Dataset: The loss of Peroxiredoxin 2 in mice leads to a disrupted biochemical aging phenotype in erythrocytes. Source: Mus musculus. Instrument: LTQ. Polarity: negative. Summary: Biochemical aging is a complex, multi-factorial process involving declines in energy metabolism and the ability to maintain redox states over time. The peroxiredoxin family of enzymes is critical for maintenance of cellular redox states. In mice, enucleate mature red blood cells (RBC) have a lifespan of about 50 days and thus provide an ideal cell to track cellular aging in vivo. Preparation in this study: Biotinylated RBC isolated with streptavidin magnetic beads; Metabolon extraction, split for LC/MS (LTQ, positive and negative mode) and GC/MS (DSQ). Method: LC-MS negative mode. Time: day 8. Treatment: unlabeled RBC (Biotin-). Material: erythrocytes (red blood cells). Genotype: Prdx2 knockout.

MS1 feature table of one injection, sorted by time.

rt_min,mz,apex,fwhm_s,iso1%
5.33,489.2,6.2e3,6,-
5.33,762.9,8.9e3,7,-
5.33,394.9,7.7e3,4,-
5.33,302.4,6.4e3,2,-
5.33,441.3,3.1e3,10,-
5.34,794.3,1.3e4,3,37
5.34,835.3,1.2e4,3,-
5.34,842.1,1.0e4,9,-
5.34,517.2,1.0e4,2,-
5.34,773.7,9.8e3,3,-
5.34,380.5,9.6e3,2,-
5.34,211.2,9.5e3,12,-
5.34,473.3,8.3e3,2,-
5.34,271.2,8.2e3,2,-
5.34,240.3,8.0e3,3,-
5.34,474.9,7.9e3,3,-
5.34,504.6,7.6e3,2,-
5.34,418.6,7.4e3,3,-
5.34,761.7,6.0e3,2,-
5.34,598.4,5.9e3,3,-
5.34,527.3,5.2e3,2,-
5.34,671.6,5.0e3,4,-
5.34,638.3,4.8e3,7,-
5.34,748.3,4.7e3,2,-
5.34,494.0,4.4e3,4,-
5.34,810.0,2.3e3,4,-
5.34,421.3,1.3e4,2,-
5.34,513.1,1.3e4,2,-
5.34,210.1,1.1e4,3,-
5.34,385.6,1.1e4,4,-
5.34,364.2,1.0e4,2,-
5.34,476.0,1.0e4,2,-
5.34,150.2,9.2e3,6,-
5.34,888.0,8.8e3,3,-
5.34,780.6,8.7e3,3,-
5.34,108.3,8.2e3,3,-
5.34,118.1,7.7e3,3,-
5.34,825.4,7.4e3,3,-
5.34,816.1,6.9e3,2,-
5.34,564.6,6.4e3,3,-
5.34,534.1,6.3e3,2,-
5.34,180.2,6.0e3,6,-
5.34,597.8,5.7e3,4,-
5.34,641.5,4.8e3,6,-
5.34,170.2,4.5e3,7,-
5.34,495.4,4.2e3,6,-
5.34,140.3,3.2e3,4,-
5.35,137.1,1.4e4,39,-
5.35,351.4,1.2e4,2,-
5.35,479.6,1.1e4,2,-
5.35,338.2,1.1e4,2,-
5.35,287.2,1.0e4,2,-
5.35,826.2,9.5e3,12,-
5.35,850.3,9.2e3,2,65
5.35,367.3,8.2e3,3,-
5.35,780.2,7.9e3,3,-
5.35,336.9,7.4e3,2,-
5.35,208.8,7.2e3,2,-
5.35,357.3,6.7e3,3,-
5.35,193.3,6.6e3,4,-
5.35,589.6,6.4e3,3,-
5.35,433.1,6.1e3,3,-
5.35,368.3,6.0e3,3,-
5.35,689.5,5.4e3,7,-
5.35,126.2,5.4e3,3,-
5.35,245.5,5.1e3,1,-
5.35,604.0,5.1e3,2,-
5.35,593.8,4.7e3,3,-
5.35,452.6,4.2e3,4,-
5.35,356.1,4.0e3,4,-
5.35,928.9,3.8e3,2,-
5.36,759.6,1.3e4,2,-
5.36,273.0,1.3e4,3,-
5.36,455.2,1.0e4,3,-
5.36,324.4,1.0e4,3,-
5.36,389.1,9.9e3,1,-
5.36,828.3,9.0e3,8,-
5.36,890.2,6.0e3,3,-
5.36,528.4,5.9e3,3,-
5.36,415.3,5.9e3,2,-
5.36,955.5,5.8e3,3,-
5.36,102.2,5.7e3,16,-
5.36,376.3,5.6e3,3,-
5.36,652.7,5.4e3,5,-
5.36,217.1,5.1e3,3,-
5.36,618.2,4.2e3,6,-
5.36,670.4,3.9e3,4,-
5.36,379.5,3.7e3,3,-
5.36,451.4,3.3e3,3,-
5.36,947.1,2.7e3,4,-
5.36,805.2,1.4e4,7,-
5.36,248.3,1.1e4,2,-
5.36,867.2,9.8e3,6,-
5.36,869.8,7.7e3,5,-
5.36,590.4,6.2e3,2,-
5.36,233.3,4.2e3,7,-
5.36,305.1,3.8e3,3,-
5.36,202.3,2.3e3,2,-
5.37,588.5,1.2e4,3,-
5.37,278.3,1.0e4,8,-
